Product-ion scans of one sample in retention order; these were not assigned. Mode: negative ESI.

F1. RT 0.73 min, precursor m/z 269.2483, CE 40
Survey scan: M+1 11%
(103.878, 42);(261.825, 48);(269.249, 999)

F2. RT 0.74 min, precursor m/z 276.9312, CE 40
(214.914, 208);(240.911, 217);(258.922, 490);(266.948, 100);(276.931, 999)

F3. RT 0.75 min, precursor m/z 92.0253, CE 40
(59.967, 44);(60.966, 52);(65.014, 71);(67.884, 23);(74.991, 291);(75.990, 999);(75.994, 131);(76.987, 35);(92.027, 36)

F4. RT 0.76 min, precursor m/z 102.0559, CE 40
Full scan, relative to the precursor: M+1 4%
(61.988, 59);(73.029, 490);(83.053, 54);(102.056, 999)

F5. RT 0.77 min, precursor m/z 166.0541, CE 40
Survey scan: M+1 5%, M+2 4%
(68.996, 999);(79.957, 259);(80.957, 29);(80.965, 16);(81.953, 11);(83.014, 24);(151.005, 40)

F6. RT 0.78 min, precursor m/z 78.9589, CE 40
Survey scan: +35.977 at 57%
(78.919, 49);(78.959, 999)

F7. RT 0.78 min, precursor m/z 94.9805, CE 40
(68.014, 19);(76.969, 16);(77.970, 999);(78.959, 114)

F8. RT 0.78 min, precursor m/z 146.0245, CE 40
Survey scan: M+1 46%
(58.028, 29);(118.029, 30);(146.025, 999)

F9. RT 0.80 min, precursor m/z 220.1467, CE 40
(55.036, 12);(55.044, 13);(133.066, 11);(148.052, 56);(205.123, 239);(220.147, 999)

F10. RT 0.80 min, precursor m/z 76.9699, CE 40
(59.967, 16);(59.985, 39);(61.964, 10);(76.970, 999)

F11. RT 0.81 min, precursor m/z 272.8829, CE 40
(61.988, 167);(99.926, 32);(116.928, 999);(123.163, 14);(156.105, 17);(236.862, 28);(254.872, 23);(272.883, 354)

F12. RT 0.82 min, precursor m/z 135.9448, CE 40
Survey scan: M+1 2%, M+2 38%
(80.026, 20);(91.019, 35);(92.027, 37);(108.022, 999);(111.937, 598)

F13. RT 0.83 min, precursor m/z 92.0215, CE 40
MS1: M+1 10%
(59.967, 46);(60.966, 65);(65.014, 141);(73.011, 42);(74.991, 236);(75.990, 999);(75.994, 133);(92.021, 132)

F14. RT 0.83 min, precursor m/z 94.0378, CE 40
(66.035, 101);(75.990, 32);(76.970, 654);(78.973, 15);(94.038, 999)

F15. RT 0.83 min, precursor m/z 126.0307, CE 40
(55.030, 192);(65.011, 166);(126.030, 999)

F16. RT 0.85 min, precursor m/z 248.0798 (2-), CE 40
(68.722, 28);(84.905, 31);(102.361, 32);(176.994, 81);(184.002, 660);(184.504, 116);(208.852, 30);(248.080, 999);(287.280, 34)

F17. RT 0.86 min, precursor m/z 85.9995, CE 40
(86.000, 999);(86.025, 108);(86.033, 46);(86.061, 40)

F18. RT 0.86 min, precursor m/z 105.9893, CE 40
(59.996, 495);(64.019, 197);(65.014, 237);(70.100, 27);(78.959, 999);(105.989, 50)

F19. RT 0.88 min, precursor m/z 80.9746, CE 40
(62.964, 50);(71.934, 15);(78.959, 999);(80.975, 954)

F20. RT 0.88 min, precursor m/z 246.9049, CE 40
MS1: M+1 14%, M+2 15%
(77.072, 40);(141.164, 32);(171.192, 39);(188.844, 33);(236.843, 36);(246.905, 999)

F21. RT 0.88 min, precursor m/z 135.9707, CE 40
(109.942, 999);(135.970, 85)

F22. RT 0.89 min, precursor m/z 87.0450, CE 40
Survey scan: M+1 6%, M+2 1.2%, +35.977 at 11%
(78.959, 27);(87.045, 999)

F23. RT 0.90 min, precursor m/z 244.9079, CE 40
(53.054, 32);(58.304, 27);(88.265, 28);(215.116, 34);(232.674, 60);(244.908, 999)

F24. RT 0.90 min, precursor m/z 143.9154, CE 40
(99.926, 999);(108.041, 41);(143.915, 69)

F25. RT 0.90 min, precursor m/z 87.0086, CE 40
(78.959, 999);(87.009, 442)

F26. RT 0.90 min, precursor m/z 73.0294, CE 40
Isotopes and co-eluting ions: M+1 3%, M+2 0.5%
(71.014, 9);(73.029, 999)

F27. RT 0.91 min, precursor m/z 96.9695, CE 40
(76.970, 10);(78.959, 999);(78.966, 126);(96.970, 178)

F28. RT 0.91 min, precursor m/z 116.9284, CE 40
(74.024, 35);(74.940, 19);(77.075, 22);(93.932, 20);(100.926, 999)

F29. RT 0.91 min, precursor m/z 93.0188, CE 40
(65.040, 327);(73.011, 544);(74.991, 999);(76.988, 626)

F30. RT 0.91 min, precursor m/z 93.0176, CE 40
(65.039, 273);(73.011, 458);(74.991, 999);(76.988, 587)

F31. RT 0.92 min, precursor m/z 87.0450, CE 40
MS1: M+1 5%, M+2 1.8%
(52.247, 999)

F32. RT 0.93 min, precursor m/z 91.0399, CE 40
(59.967, 58);(74.991, 999)

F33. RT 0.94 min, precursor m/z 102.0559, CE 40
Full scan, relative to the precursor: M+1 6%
(73.029, 409);(93.024, 50);(96.930, 53);(102.056, 999)

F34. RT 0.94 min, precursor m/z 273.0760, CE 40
(54.068, 11);(61.988, 174);(99.926, 27);(116.928, 999);(236.862, 32);(254.872, 24)

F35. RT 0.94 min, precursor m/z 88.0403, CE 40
(69.930, 170);(88.040, 999)

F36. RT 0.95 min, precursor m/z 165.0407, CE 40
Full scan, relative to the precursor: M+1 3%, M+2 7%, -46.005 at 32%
(74.991, 91);(79.957, 525);(80.965, 37);(91.022, 38);(93.001, 37);(93.035, 11);(121.029, 237);(149.009, 999);(150.010, 10);(150.032, 12);(165.041, 190)

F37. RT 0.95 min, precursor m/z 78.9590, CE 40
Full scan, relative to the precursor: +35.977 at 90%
(78.919, 52);(78.959, 999);(79.030, 11)

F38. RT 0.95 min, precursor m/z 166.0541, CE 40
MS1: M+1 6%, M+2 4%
(68.996, 999);(79.957, 290);(80.957, 40);(80.965, 17);(83.014, 24);(151.006, 60)

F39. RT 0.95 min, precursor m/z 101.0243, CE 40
(57.034, 999);(77.780, 488);(96.566, 503);(98.471, 514);(101.024, 746)

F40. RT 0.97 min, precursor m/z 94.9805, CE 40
(51.077, 13);(76.970, 21);(77.970, 999);(78.959, 139)

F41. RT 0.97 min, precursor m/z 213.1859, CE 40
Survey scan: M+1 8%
(213.013, 105);(213.078, 50);(213.115, 53);(213.149, 151);(213.186, 999)

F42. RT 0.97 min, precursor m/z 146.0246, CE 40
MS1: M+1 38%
(52.268, 25);(60.650, 29);(62.238, 27);(64.104, 24);(71.553, 23);(102.055, 35);(109.743, 29);(119.222, 27);(146.025, 999)

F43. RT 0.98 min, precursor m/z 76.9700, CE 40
(59.967, 20);(59.985, 43);(61.964, 6);(76.970, 999)

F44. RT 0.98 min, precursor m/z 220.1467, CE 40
(52.062, 11);(148.053, 64);(205.123, 289);(220.147, 999)

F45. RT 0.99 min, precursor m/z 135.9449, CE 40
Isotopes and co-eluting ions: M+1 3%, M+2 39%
(80.026, 17);(87.045, 11);(91.018, 29);(92.026, 34);(108.022, 999);(111.937, 547)

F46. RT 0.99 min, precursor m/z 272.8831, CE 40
(61.988, 111);(76.891, 11);(99.926, 22);(116.928, 999);(229.854, 20);(229.877, 14);(236.861, 22);(254.872, 30);(272.883, 278)

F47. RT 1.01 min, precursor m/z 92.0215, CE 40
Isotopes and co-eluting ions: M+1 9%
(59.967, 53);(60.967, 72);(74.991, 288);(75.962, 37);(75.990, 999);(75.994, 158);(92.021, 153)

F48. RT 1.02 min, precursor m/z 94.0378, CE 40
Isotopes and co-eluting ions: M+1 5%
(66.035, 72);(74.011, 13);(75.990, 35);(76.970, 785);(94.038, 999)

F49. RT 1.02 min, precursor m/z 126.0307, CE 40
(111.977, 203);(126.031, 999)

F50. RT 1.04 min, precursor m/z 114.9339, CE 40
(71.014, 32);(71.050, 132);(97.029, 31);(97.931, 229);(114.934, 999)

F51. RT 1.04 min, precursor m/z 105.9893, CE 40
(59.996, 826);(64.019, 118);(65.014, 175);(74.079, 31);(77.088, 28);(78.959, 999);(105.989, 113)

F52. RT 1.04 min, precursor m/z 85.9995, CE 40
(70.499, 42);(73.296, 42);(86.000, 999)

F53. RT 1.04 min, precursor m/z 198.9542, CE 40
(77.104, 61);(128.996, 72);(160.905, 61);(180.944, 172);(198.955, 999)

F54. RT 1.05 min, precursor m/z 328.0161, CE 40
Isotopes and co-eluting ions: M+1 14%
(60.991, 23);(65.070, 26);(99.926, 34);(116.928, 999);(139.129, 23);(139.964, 29);(166.053, 54);(198.963, 23);(231.064, 26);(274.211, 24)

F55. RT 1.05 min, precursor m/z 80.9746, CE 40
(62.964, 47);(78.959, 999);(80.975, 925)

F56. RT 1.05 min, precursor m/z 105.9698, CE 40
(59.996, 826);(64.019, 88);(65.014, 127);(78.959, 999);(105.970, 53)

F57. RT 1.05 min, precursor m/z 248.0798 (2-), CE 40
(58.849, 34);(61.995, 29);(75.586, 36);(75.799, 32);(76.207, 37);(77.845, 31);(79.356, 38);(79.957, 70);(89.264, 34);(176.994, 74);(184.002, 977);(184.505, 126);(191.009, 58);(238.534, 41);(248.080, 999);(424.206, 33)

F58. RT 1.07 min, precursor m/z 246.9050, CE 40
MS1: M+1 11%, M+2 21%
(72.039, 36);(150.841, 27);(222.028, 37);(246.905, 999)

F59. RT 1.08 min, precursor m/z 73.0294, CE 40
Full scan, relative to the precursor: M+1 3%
(72.993, 15);(73.029, 999)

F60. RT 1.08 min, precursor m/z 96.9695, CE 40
(76.970, 13);(78.959, 999);(78.966, 134);(96.970, 190)

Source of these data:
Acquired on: Thermo Q Exactive HF-X Orbitrap
Method: data-dependent MS/MS, negative mode
Run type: pooled QC
This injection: material: Brain; chromatography: HILIC; SeQuant ZIC- pHILIC (150 x 2.1mm,5um)
Study: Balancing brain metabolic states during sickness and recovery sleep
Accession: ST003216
